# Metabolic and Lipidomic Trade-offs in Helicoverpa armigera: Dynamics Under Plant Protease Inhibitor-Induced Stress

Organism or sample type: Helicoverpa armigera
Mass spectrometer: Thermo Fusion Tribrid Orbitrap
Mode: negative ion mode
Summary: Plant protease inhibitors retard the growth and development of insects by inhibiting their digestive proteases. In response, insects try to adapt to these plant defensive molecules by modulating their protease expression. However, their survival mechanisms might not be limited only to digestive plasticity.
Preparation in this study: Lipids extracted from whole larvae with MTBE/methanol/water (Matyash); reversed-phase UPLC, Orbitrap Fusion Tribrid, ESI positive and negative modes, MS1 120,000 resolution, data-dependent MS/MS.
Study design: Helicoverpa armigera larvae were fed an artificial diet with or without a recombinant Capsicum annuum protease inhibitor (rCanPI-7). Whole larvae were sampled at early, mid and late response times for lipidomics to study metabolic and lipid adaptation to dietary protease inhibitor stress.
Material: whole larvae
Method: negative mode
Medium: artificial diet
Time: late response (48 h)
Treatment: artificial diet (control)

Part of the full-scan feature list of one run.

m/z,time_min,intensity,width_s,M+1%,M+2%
341.2698,2.00,4.9e4,16,30,-
548.2999,2.00,2.6e4,20,34,-
668.2738,2.00,2.4e4,12,31,-
690.2645,2.00,2.1e4,14,36,-
622.2771,2.00,2.1e4,14,-,-
943.5803,2.00,2.0e4,11,-,-
736.2614,2.00,1.8e4,11,-,-
1013.5862,2.00,1.8e4,11,55,-
758.2523,2.00,1.5e4,12,-,-
264.8370,2.00,1.5e4,12,-,-
967.5805,2.00,1.4e4,11,-,-
1035.5679,2.00,1.3e4,7,-,-
509.3486,2.00,1.3e4,32,-,-
621.3055,2.00,1.3e4,16,-,-
664.2624,2.00,1.1e4,14,-,-
878.2529,2.00,1.0e4,12,-,-
722.2132,2.00,1.0e4,12,-,-
580.2218,2.00,1.0e4,16,-,-
559.3130,2.03,7.5e4,14,30,-
742.2781,2.03,4.8e4,16,28,-
528.2866,2.03,3.7e4,14,23,37
586.2377,2.03,3.7e4,14,27,-
788.5457,2.03,2.9e4,11,44,-
538.2968,2.03,2.6e4,9,-,-
810.2658,2.03,2.3e4,16,35,-
654.2255,2.03,2.1e4,14,-,-
387.1146,2.03,2.0e4,50,-,-
1031.6330,2.03,1.8e4,11,66,-
515.2894,2.03,1.7e4,20,-,-
499.1907,2.03,1.6e4,14,-,-
295.2202,2.03,1.5e4,14,-,-
596.2749,2.03,1.5e4,12,-,-
421.2363,2.03,1.4e4,18,-,-
379.1895,2.03,1.3e4,30,-,-
463.3070,2.03,1.3e4,21,-,-
856.5329,2.03,1.2e4,11,70,-
266.8341,2.03,1.1e4,9,-,-
561.1615,2.03,1.0e4,14,-,-
493.1735,2.03,1.0e4,11,-,-
534.2249,2.03,1.0e4,9,-,-
826.2396,2.03,9.7e3,12,-,-
407.3282,2.03,9.7e3,11,-,-
638.3318,2.06,9.0e4,16,28,-
431.2028,2.06,5.7e4,14,20,-
591.4638,2.06,1.8e4,11,43,-
394.8912,2.06,1.6e4,20,-,-
295.2386,2.06,1.6e4,9,-,-
447.1769,2.06,1.4e4,11,-,-
425.1861,2.06,1.2e4,25,-,-
361.1662,2.06,1.1e4,21,-,-
332.9220,2.06,1.0e4,23,-,-
381.2650,2.06,1.0e4,20,-,-
315.1968,2.09,4.2e4,14,24,-
394.1455,2.09,3.2e4,16,-,-
639.2772,2.09,2.3e4,12,35,-
567.1777,2.09,1.3e4,12,-,-
435.3344,2.09,1.2e4,11,-,-
316.9478,2.12,5.5e4,18,-,-
384.9355,2.12,3.7e4,16,-,-
461.1594,2.12,3.5e4,9,-,-
248.9606,2.12,3.2e4,20,-,-
378.9186,2.12,3.2e4,18,-,-
452.9228,2.12,2.9e4,16,-,-
440.1510,2.12,2.6e4,14,-,-
519.2540,2.12,2.5e4,20,-,-
446.9063,2.12,2.3e4,18,-,-
310.9311,2.12,2.2e4,20,-,-
467.3381,2.12,2.1e4,18,-,-
406.2355,2.12,2.1e4,14,-,-
242.9436,2.12,1.9e4,18,-,-
468.8968,2.12,1.9e4,9,-,-
597.1350,2.12,1.6e4,7,-,-
393.1377,2.12,1.5e4,12,-,-
422.1407,2.12,1.4e4,12,-,-
520.9103,2.12,1.4e4,14,-,-
416.2920,2.12,1.3e4,12,-,-
438.2631,2.12,1.2e4,14,-,-
818.5020,2.12,1.2e4,11,-,-
388.3071,2.12,1.2e4,18,-,-
546.2839,2.12,1.2e4,25,-,-
260.8739,2.12,1.2e4,23,-,-
325.1957,2.12,1.1e4,11,-,-
536.8850,2.12,1.1e4,20,-,-
493.3178,2.12,1.1e4,30,-,-
707.2648,2.12,1.0e4,12,-,-
325.1942,2.12,1.0e4,14,-,-
602.2104,2.12,1.0e4,21,-,-
519.3332,2.12,1.0e4,23,-,-
326.9036,2.12,9.9e3,16,-,-
588.8982,2.12,9.6e3,9,-,-
433.2363,2.15,9.4e4,12,22,-
496.2684,2.15,6.2e4,12,21,-
529.1470,2.15,2.7e4,9,-,-
449.2642,2.15,2.5e4,7,-,-
438.1353,2.15,2.4e4,12,-,-
529.2809,2.15,2.3e4,9,-,-
588.3316,2.15,2.0e4,19,-,-
514.8937,2.15,1.7e4,16,-,-
400.9094,2.15,1.4e4,20,-,-
362.9411,2.15,1.4e4,16,-,-
314.2342,2.15,1.1e4,14,-,-
299.2227,2.15,1.0e4,25,-,-
306.9193,2.15,1.0e4,16,-,-
383.1432,2.15,9.9e3,9,-,-
768.2942,2.18,6.4e4,9,-,-
608.3218,2.18,6.3e4,14,27,-
814.5631,2.24,3.1e4,11,58,-
993.5994,2.24,9.7e3,12,-,-
476.2492,2.27,8.4e4,21,44,-
694.2908,2.27,7.2e4,34,35,-
648.2945,2.27,7.0e4,12,28,-
608.3579,2.27,6.8e4,12,28,-
844.5195,2.27,5.7e4,11,53,-
969.5985,2.27,4.6e4,11,54,-
1065.6080,2.27,4.2e4,28,-,-
565.2906,2.27,3.9e4,5,-,-
1057.6513,2.27,3.8e4,11,61,22
562.3232,2.27,3.8e4,5,-,-
527.3193,2.27,3.7e4,19,-,-
858.5646,2.27,2.9e4,7,27,-
1073.6377,2.27,2.6e4,9,-,-
500.2793,2.27,2.4e4,21,-,-
770.4646,2.27,2.3e4,19,-,-
678.3113,2.27,2.3e4,34,-,-
477.2471,2.27,2.2e4,12,-,-
616.2931,2.27,2.1e4,14,-,-
572.3106,2.27,2.0e4,5,-,-
592.3275,2.27,2.0e4,12,-,-
578.3108,2.27,1.9e4,19,-,-
710.2635,2.27,1.8e4,23,-,-
1039.6029,2.27,1.6e4,11,62,-
1167.6278,2.27,1.5e4,7,44,-
677.3915,2.27,1.5e4,12,-,-
792.5426,2.27,1.5e4,11,-,-
966.5871,2.27,1.4e4,14,-,-
997.5583,2.27,1.4e4,12,-,-
505.2597,2.27,1.3e4,25,-,-
673.3966,2.27,1.2e4,9,-,-
709.2557,2.27,1.2e4,18,-,-
1090.6247,2.27,1.2e4,11,-,-
928.5549,2.27,1.2e4,7,-,-
1126.5751,2.27,1.1e4,27,-,-
593.3050,2.27,1.1e4,12,-,-
636.4208,2.27,1.1e4,30,-,-
477.2590,2.30,8.6e4,11,15,-
477.2996,2.30,6.4e4,12,-,-
1116.6404,2.30,5.3e4,9,55,21
631.3492,2.30,3.6e4,21,29,-
802.4729,2.30,2.6e4,12,51,-
594.3453,2.30,2.3e4,16,-,-
616.3046,2.30,1.9e4,34,-,-
613.3402,2.30,1.7e4,19,56,-
636.3524,2.30,1.7e4,9,-,-
599.3238,2.30,1.4e4,12,-,-
606.3422,2.30,1.2e4,21,-,-
622.3382,2.30,1.1e4,12,-,-
747.3982,2.30,9.4e3,12,-,-
476.3128,2.33,6.8e4,12,16,-
564.2837,2.33,4.4e4,12,-,-
476.2435,2.33,3.8e4,14,-,-
476.3239,2.33,3.3e4,11,-,-
564.3899,2.33,3.0e4,12,-,-
602.3215,2.33,3.0e4,14,-,-
1074.5938,2.33,2.6e4,19,65,-
565.3716,2.33,2.2e4,11,-,-
476.2277,2.33,2.0e4,9,-,-
564.1964,2.33,1.6e4,21,-,-
649.3251,2.33,1.3e4,12,-,-
564.4440,2.33,1.2e4,19,-,-
564.4794,2.33,1.1e4,21,-,-
996.6781,2.33,9.8e3,12,-,-
1041.6200,2.35,6.4e4,23,59,20
816.5790,2.35,4.7e4,28,51,14
560.3741,2.35,4.3e4,27,-,-
473.2096,2.35,3.9e4,21,-,-
479.3829,2.35,3.8e4,21,24,-
846.5657,2.35,1.4e4,12,-,-
1079.5759,2.35,1.2e4,30,-,-
569.3432,2.35,1.2e4,28,-,-
771.4677,2.35,9.6e3,12,-,-
999.5728,2.38,5.2e4,23,62,19
576.2045,2.38,2.2e4,37,-,-
476.3462,2.38,2.0e4,7,-,-
564.2435,2.38,1.3e4,19,-,-
622.2093,2.38,1.2e4,37,-,-
546.3232,2.41,2.9e4,20,-,-
426.2697,2.44,5.3e4,16,22,-
468.3359,2.44,2.3e4,16,32,-
977.5554,2.44,1.8e4,30,-,-
1125.5718,2.44,1.6e4,30,-,-
469.2504,2.44,1.2e4,25,-,-
507.2168,2.44,1.1e4,11,-,-
407.3086,2.47,3.4e4,14,27,-
1004.6185,2.47,2.9e4,20,58,25
815.5936,2.47,2.9e4,11,39,-
470.2897,2.47,1.9e4,14,-,-
1064.6052,2.50,9.0e4,32,-,-
975.5489,2.50,9.0e4,30,-,-
893.5849,2.50,7.4e4,12,63,17
962.5720,2.50,3.9e4,14,47,-
443.2690,2.50,3.7e4,16,39,20
519.3195,2.50,2.7e4,14,32,-
906.5623,2.50,2.6e4,14,37,-
533.2458,2.50,2.1e4,20,25,-
994.6153,2.50,2.1e4,12,-,-
774.5325,2.50,1.7e4,14,-,-
476.3413,2.50,1.4e4,27,-,-
599.3610,2.50,1.0e4,23,-,-
297.2540,2.50,9.3e3,21,-,-
783.5358,2.53,5.3e4,25,75,18
485.2620,2.53,3.2e4,32,-,-
407.3054,2.53,2.3e4,16,39,-
438.2641,2.53,1.2e4,25,-,-
621.2019,2.53,1.2e4,32,-,-
552.2180,2.53,9.6e3,14,-,-
983.6136,2.56,1.5e4,12,56,-
456.3349,2.56,1.1e4,14,-,-
1053.5724,2.56,1.1e4,28,-,-
606.2372,2.59,5.4e4,39,-,-
976.5524,2.59,4.9e4,28,-,-
623.3219,2.59,2.0e4,25,33,-
337.2060,2.59,1.6e4,20,-,-
485.2998,2.59,1.4e4,18,-,-
522.3083,2.59,1.2e4,27,-,-
1131.5889,2.62,5.9e4,25,60,19
483.2730,2.62,4.4e4,30,23,-
622.2903,2.62,2.6e4,36,-,-
284.2237,2.62,1.7e4,12,-,-
590.2602,2.62,1.1e4,35,-,-
343.2857,2.65,8.6e4,16,23,-
560.2445,2.65,3.6e4,35,24,-
1043.5361,2.65,3.0e4,23,50,-
536.2994,2.65,2.5e4,18,30,-
560.3376,2.65,2.3e4,16,-,-
504.2734,2.65,2.2e4,14,33,-
577.2756,2.65,1.7e4,27,-,-
485.3096,2.65,1.2e4,28,-,-
858.5332,2.65,1.2e4,16,-,-
1193.5593,2.65,1.1e4,27,57,-
674.2247,2.68,3.2e4,25,32,-
1199.5756,2.68,1.8e4,21,-,-
1021.5539,2.68,1.5e4,18,50,-
574.2562,2.68,1.4e4,41,35,-
857.5719,2.68,1.2e4,9,-,-
535.2404,2.68,1.1e4,23,-,-
620.3384,2.68,1.0e4,34,-,-
506.2897,2.71,3.3e4,16,22,-
628.2283,2.71,2.8e4,27,26,-
612.3295,2.71,2.7e4,20,-,-
521.3333,2.71,2.4e4,21,24,-
716.2812,2.71,2.3e4,30,-,-
830.2649,2.71,2.0e4,21,36,-
696.2156,2.71,1.7e4,23,-,-
607.2409,2.71,1.6e4,39,-,-
381.3013,2.71,1.6e4,37,-,-
1111.5228,2.71,1.4e4,21,72,-
419.3020,2.71,1.3e4,28,-,-
442.1672,2.71,1.3e4,21,-,-
407.2577,2.71,1.1e4,18,-,-
397.1695,2.71,1.0e4,30,-,-
796.5132,2.71,9.5e3,23,-,-
680.2414,2.74,9.5e4,27,33,10
768.2942,2.74,7.1e4,27,-,-
365.2312,2.74,3.4e4,21,22,-
622.3425,2.74,3.0e4,34,-,-
397.2963,2.74,1.8e4,44,-,-
543.2661,2.74,1.7e4,34,-,-
416.3392,2.74,1.6e4,12,-,-
417.2861,2.74,1.5e4,21,-,-
590.2721,2.74,1.5e4,28,-,-
816.4867,2.74,1.2e4,18,-,-
658.3272,2.74,1.2e4,28,50,-
561.2578,2.74,1.1e4,23,-,-
658.2466,2.74,1.1e4,23,-,-
596.2389,2.74,1.0e4,32,-,-
325.2388,2.74,9.5e3,34,-,-
604.3316,2.77,3.9e4,25,41,-
534.2373,2.77,3.6e4,27,-,-
475.2820,2.77,3.5e4,32,-,-
762.2774,2.77,2.8e4,25,34,-
566.3147,2.77,2.3e4,20,-,-
690.2775,2.77,2.0e4,23,36,-
433.2183,2.77,1.7e4,14,-,-
898.2516,2.77,1.4e4,23,-,-
590.3160,2.77,1.3e4,46,-,-
852.2554,2.77,1.0e4,27,-,-
520.3046,2.80,6.6e4,16,31,-
553.2707,2.80,6.4e4,27,30,-
395.2917,2.80,4.3e4,18,30,-
609.3304,2.80,2.0e4,23,-,-
810.1996,2.80,1.9e4,21,33,-
404.2572,2.80,1.7e4,18,-,-
665.2936,2.80,1.6e4,37,-,-
758.2654,2.80,1.1e4,27,-,-
536.2353,2.80,1.1e4,21,-,-
686.3955,2.80,1.1e4,27,-,-
826.2525,2.80,1.0e4,16,-,-
653.3017,2.80,1.0e4,16,-,-
748.2288,2.83,4.7e4,23,34,11
836.2815,2.83,3.6e4,25,33,-
611.3263,2.83,3.3e4,27,-,-
407.1875,2.83,2.8e4,20,21,-
742.2122,2.83,2.8e4,23,22,-
816.2165,2.83,2.7e4,20,33,-
551.2992,2.83,2.6e4,12,36,26
453.3228,2.83,2.4e4,27,-,-
769.2975,2.83,2.3e4,27,-,-
602.2248,2.83,2.3e4,23,-,-
904.2686,2.83,2.0e4,21,46,-
629.3152,2.83,1.8e4,16,33,-
621.2576,2.83,1.6e4,34,36,-
764.2027,2.83,1.4e4,16,-,-
733.4178,2.83,1.4e4,14,55,-
738.2000,2.83,1.2e4,21,-,-
878.1867,2.83,1.0e4,18,-,-
366.2650,2.86,9.3e4,16,27,-
610.4193,2.86,4.6e4,23,32,-
440.1511,2.86,4.0e4,18,24,-
590.3471,2.86,3.3e4,23,39,-
670.2126,2.86,1.9e4,21,-,-
784.2681,2.86,1.7e4,21,-,-
623.3464,2.86,1.4e4,25,-,-
884.2036,2.86,1.2e4,28,40,-
374.3277,2.86,1.1e4,14,-,-
475.1765,2.86,1.1e4,16,-,-
972.2557,2.86,1.0e4,28,-,-
424.1559,2.89,3.1e4,20,-,-
395.1532,2.89,2.5e4,21,-,-
812.5609,2.89,2.4e4,11,55,-
502.2947,2.89,1.8e4,23,34,-
372.2755,2.92,8.1e4,14,25,-
362.2468,2.92,3.7e4,16,20,41
381.2318,2.92,1.6e4,18,-,-
396.1614,2.92,1.5e4,23,-,-
971.6111,2.95,3.6e4,14,53,-
578.3464,2.95,2.1e4,16,35,-
497.3483,2.95,1.5e4,46,39,-
828.2547,2.95,1.3e4,14,-,-
530.3021,2.98,5.6e4,14,26,28
480.3096,2.98,5.4e4,14,23,-
670.2891,2.98,4.0e4,14,28,-
1035.6637,2.98,3.2e4,11,50,-
640.3469,2.98,3.1e4,14,-,-
1059.6636,2.98,2.9e4,12,59,24
738.2767,2.98,2.7e4,16,39,-
806.2640,2.98,2.5e4,16,40,-
692.2798,2.98,2.1e4,16,29,-
624.2927,2.98,1.8e4,14,32,-
507.3150,2.98,1.7e4,20,36,-
1103.6510,2.98,1.7e4,11,-,-
1039.5987,2.98,1.6e4,12,66,-
760.2672,2.98,1.5e4,14,-,-
1127.6510,2.98,1.4e4,11,55,-
1107.5865,2.98,1.4e4,14,56,-
592.3031,2.98,1.2e4,16,-,-
541.3086,2.98,1.1e4,11,-,-
1016.2431,2.98,1.0e4,12,-,-
1175.5735,2.98,9.3e3,11,-,-
812.2809,3.01,5.4e4,16,40,-
269.2123,3.01,5.4e4,34,-,-
598.2897,3.01,3.1e4,16,26,35
666.2774,3.01,2.8e4,16,32,34
880.2681,3.01,2.3e4,16,-,-
387.1146,3.01,2.1e4,43,-,-
734.2645,3.01,1.8e4,16,-,-
948.2559,3.01,1.6e4,16,36,-
942.2385,3.01,1.3e4,14,-,-
528.3184,3.01,1.3e4,14,-,-
802.2520,3.01,1.1e4,16,-,-
1195.6386,3.01,1.0e4,12,-,-
874.2510,3.04,1.4e4,18,44,-
409.2360,3.04,1.3e4,35,-,-
540.3628,3.04,9.5e3,19,-,-
394.8911,3.06,2.6e4,28,-,-
650.8683,3.06,1.4e4,12,-,-
508.8764,3.06,1.0e4,12,-,-
467.3391,3.06,9.4e3,53,-,-
435.2516,3.09,5.5e4,14,23,-
310.9310,3.09,3.1e4,28,-,-
514.8932,3.09,3.0e4,21,-,-
409.2267,3.09,1.4e4,11,-,-
328.0983,3.09,1.4e4,11,-,-
400.9092,3.09,1.2e4,27,-,-
902.6237,3.09,1.0e4,9,-,-
510.8815,3.09,9.9e3,12,-,-
881.2717,3.09,9.3e3,12,-,-
316.9478,3.12,7.3e4,27,-,-
501.3909,3.12,6.1e4,12,28,-
384.9352,3.12,5.8e4,25,8,-
452.9228,3.12,5.3e4,23,-,-
378.9185,3.12,5.2e4,27,-,-
248.9605,3.12,4.7e4,28,-,-
446.9060,3.12,4.0e4,28,-,-
520.9101,3.12,2.9e4,21,-,-
588.8975,3.12,2.3e4,12,-,-
582.8811,3.12,2.1e4,20,-,-
441.2499,3.12,2.0e4,7,-,-
299.0953,3.12,2.0e4,9,-,-
402.2683,3.12,1.8e4,16,-,-
581.2368,3.12,1.7e4,7,-,-
